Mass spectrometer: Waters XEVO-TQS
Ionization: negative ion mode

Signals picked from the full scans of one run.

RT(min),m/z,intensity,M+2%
4.88,796.847,1.3e8,-
4.88,796.783,1.3e8,-
4.88,796.719,1.3e8,-
4.88,796.655,1.3e8,-
4.88,386.672,1.3e8,-
4.88,140.649,1.3e8,-
4.88,140.969,1.3e8,-
4.88,305.180,1.3e8,-
4.88,140.905,1.3e8,-
4.88,141.033,1.3e8,-
4.88,305.116,1.3e8,-
4.88,140.713,1.3e8,-
4.88,304.924,1.3e8,-
4.88,140.777,1.3e8,-
4.88,304.988,1.3e8,-
4.88,141.161,1.3e8,-
4.88,305.052,1.3e8,-
4.88,141.097,1.3e8,-
4.88,140.841,1.3e8,-
4.88,304.476,1.3e8,-
4.88,468.353,1.3e8,-
4.88,305.244,1.3e8,-
4.88,386.352,1.3e8,-
4.88,796.399,1.3e8,-
4.88,140.585,1.3e8,-
4.88,141.289,1.3e8,-
4.88,140.521,1.3e8,-
4.88,387.376,1.2e8,-
4.88,305.308,1.2e8,-
4.88,304.412,1.1e8,-
4.88,140.457,1.0e8,-
4.88,714.214,8.7e7,-
4.88,715.430,8.6e7,-
4.88,387.440,8.4e7,-
4.88,141.353,8.2e7,-
4.88,305.372,7.8e7,-
4.88,387.504,7.6e7,-
4.88,386.288,7.3e7,-
4.88,551.568,7.1e7,-
4.88,304.348,6.3e7,-
4.88,551.760,5.9e7,-
4.88,551.696,5.7e7,-
4.88,633.564,5.6e7,-
4.88,551.952,5.5e7,-
4.88,387.568,5.3e7,-
4.88,387.952,5.1e7,-
4.88,222.916,5.1e7,-
4.88,387.696,5.1e7,-
4.88,633.756,5.0e7,-
4.88,797.551,5.0e7,-
4.88,469.761,4.8e7,-
4.88,305.436,4.7e7,-
4.88,552.080,4.7e7,-
4.88,223.044,4.6e7,-
4.88,223.108,4.6e7,-
4.88,387.760,4.6e7,-
4.88,387.632,4.5e7,-
4.88,222.980,4.5e7,-
4.88,222.788,4.4e7,-
4.88,388.016,4.4e7,-
4.88,223.172,4.4e7,-
4.88,387.888,4.3e7,-
4.88,222.852,4.2e7,-
4.88,222.724,4.2e7,-
4.88,387.824,4.2e7,-
4.88,388.144,4.0e7,-
4.88,140.393,3.6e7,-
4.88,388.208,3.6e7,-
4.88,223.237,3.4e7,-
4.88,305.500,3.4e7,-
4.88,222.660,3.3e7,-
4.88,222.596,3.2e7,-
4.88,141.417,3.0e7,-
4.88,388.272,2.9e7,-
4.88,223.301,2.7e7,-
4.88,222.532,2.5e7,-
4.88,306.012,2.5e7,-
4.88,305.820,2.4e7,-
4.88,305.948,2.4e7,-
4.88,305.564,2.4e7,-
4.88,305.628,2.2e7,-
4.88,305.884,2.1e7,-
4.88,306.076,2.0e7,-
4.88,306.204,1.9e7,-
4.88,222.468,1.9e7,-
4.88,305.756,1.9e7,-
4.88,388.464,1.6e7,-
4.88,223.365,1.5e7,-
4.88,141.994,1.4e7,-
4.88,141.866,1.3e7,-
4.88,142.058,1.3e7,-
4.88,141.738,1.3e7,-
4.88,552.976,1.3e7,-
4.88,798.703,1.2e7,-
4.88,141.802,1.2e7,-
4.88,142.122,1.2e7,-
4.88,388.912,1.2e7,-
4.88,142.250,1.1e7,-
4.88,222.404,1.1e7,-
4.88,141.930,1.1e7,-
4.88,141.674,1.1e7,-
4.88,388.976,1.0e7,-
4.88,142.186,1.0e7,-
4.92,738.921,1.4e7,-
4.92,738.729,1.4e7,-
4.92,820.529,1.4e7,-
4.92,738.473,1.3e7,-
4.92,820.657,1.2e7,-
4.92,820.721,1.2e7,-
4.92,738.665,1.2e7,-
4.92,738.857,1.2e7,-
4.92,738.793,1.2e7,-
4.92,656.671,1.2e7,-
4.92,739.049,1.1e7,-
4.92,738.985,1.1e7,-
4.92,656.863,1.1e7,-
4.92,738.601,1.0e7,-
4.92,820.913,1.0e7,-
4.92,738.537,9.8e6,-
4.92,656.927,9.7e6,-
4.92,820.593,9.7e6,-
5.05,178.806,1.1e7,-
5.05,179.126,1.0e7,-
5.05,178.934,1.0e7,-
5.05,178.870,9.9e6,-
5.05,179.062,9.9e6,-
5.05,178.742,9.8e6,-
5.05,178.678,9.5e6,-
5.09,178.998,1.1e7,-
5.18,216.835,1.0e7,-
5.58,165.106,1.8e7,-
5.58,164.786,1.7e7,-
5.58,165.042,1.6e7,-
5.58,164.850,1.4e7,-
5.62,164.722,1.4e7,-
5.62,165.170,1.2e7,-
5.62,164.593,1.2e7,-
5.67,165.234,1.1e7,-
5.71,164.914,1.6e7,-
5.71,164.658,1.3e7,-
5.80,164.978,1.7e7,-
5.97,211.073,1.1e7,-
5.97,211.009,1.1e7,-
6.19,245.067,1.4e7,-
6.19,244.747,1.3e7,-
6.19,245.131,1.3e7,-
6.19,245.259,1.3e7,-
6.19,244.875,1.3e7,-
6.19,244.619,1.1e7,-
6.94,214.466,1.0e7,-
6.98,213.954,8.9e7,-
6.98,214.018,8.7e7,-
6.98,214.082,8.7e7,-
6.98,213.890,8.6e7,-
6.98,214.146,8.3e7,-
6.98,213.762,7.7e7,-
6.98,213.826,7.6e7,-
6.98,214.210,7.4e7,-
6.98,213.634,7.1e7,-
6.98,213.698,6.6e7,-
6.98,214.274,6.6e7,-
6.98,213.570,4.9e7,-
6.98,214.338,4.5e7,-
6.98,213.506,3.8e7,-
6.98,214.402,2.5e7,-
6.98,213.441,2.1e7,-
7.12,116.961,2.8e7,-
7.12,117.089,2.5e7,-
7.12,116.704,2.0e7,-
7.12,117.281,1.8e7,-
7.12,116.576,1.6e7,-
7.12,116.512,1.1e7,-
7.12,117.345,1.0e7,-
7.16,117.025,2.6e7,-
7.16,117.153,2.6e7,-
7.16,116.897,2.5e7,-
7.16,116.769,2.3e7,-
7.16,116.833,2.2e7,-
7.16,117.217,2.2e7,-
7.16,116.640,1.9e7,-
7.33,117.089,3.3e7,-
7.33,116.833,3.1e7,-
7.33,117.025,3.0e7,-
7.33,116.961,3.0e7,-
7.33,116.769,2.9e7,-
7.33,116.897,2.9e7,-
7.33,117.153,2.6e7,-
7.33,116.704,2.5e7,-
7.33,117.217,2.5e7,-
7.33,116.640,2.1e7,-
7.33,117.281,1.9e7,-
7.33,116.576,1.6e7,-
7.33,116.512,1.4e7,-
7.33,117.345,1.4e7,-
7.60,132.838,1.3e8,-
7.60,132.902,1.3e8,-
7.60,133.030,1.3e8,-
7.60,132.966,1.3e8,-
7.60,133.094,1.3e8,-
7.60,132.774,1.3e8,-
